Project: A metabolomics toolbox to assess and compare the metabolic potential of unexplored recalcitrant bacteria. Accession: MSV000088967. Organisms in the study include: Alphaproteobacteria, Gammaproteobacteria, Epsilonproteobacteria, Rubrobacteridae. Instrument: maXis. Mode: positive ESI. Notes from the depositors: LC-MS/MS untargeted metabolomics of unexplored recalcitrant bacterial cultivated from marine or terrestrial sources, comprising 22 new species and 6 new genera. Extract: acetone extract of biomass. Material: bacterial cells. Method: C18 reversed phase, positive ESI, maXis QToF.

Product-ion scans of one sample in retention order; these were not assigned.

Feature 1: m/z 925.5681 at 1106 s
**S (> 40 %)** 767.438,783.432,784.436
**M (10–40 %)** 768.441
**W (≤ 10 %)** 243.120,271.152,287.146,331.173,375.198,419.224,595.326,667.351,769.445,785.437

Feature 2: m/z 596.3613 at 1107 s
**S (> 40 %)** 596.361
**W (≤ 10 %)** 199.133,227.200

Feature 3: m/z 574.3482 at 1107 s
**S (> 40 %)** 574.349
**W (≤ 10 %)** 199.133,227.200,415.230,431.225

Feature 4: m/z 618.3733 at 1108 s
**S (> 40 %)** 618.376
**M (10–40 %)** 475.252
**W (≤ 10 %)** 199.133,227.200,459.258,476.253

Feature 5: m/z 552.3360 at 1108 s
**S (> 40 %)** 552.337
**W (≤ 10 %)** 199.133,227.200

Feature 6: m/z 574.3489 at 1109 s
**S (> 40 %)** 574.349
**W (≤ 10 %)** 199.133,227.200

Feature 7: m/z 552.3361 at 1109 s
**S (> 40 %)** 552.336
**W (≤ 10 %)** 199.133,227.200

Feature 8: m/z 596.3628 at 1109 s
**S (> 40 %)** 596.362
**W (≤ 10 %)** 199.132,227.202

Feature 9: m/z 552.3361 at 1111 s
**S (> 40 %)** 552.337
**W (≤ 10 %)** 199.133,227.201

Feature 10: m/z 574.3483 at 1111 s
**S (> 40 %)** 574.349
**W (≤ 10 %)** 199.132,227.202

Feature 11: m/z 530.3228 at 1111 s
**S (> 40 %)** 530.323
**W (≤ 10 %)** 199.132,227.200

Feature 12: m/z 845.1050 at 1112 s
**S (> 40 %)** 845.105
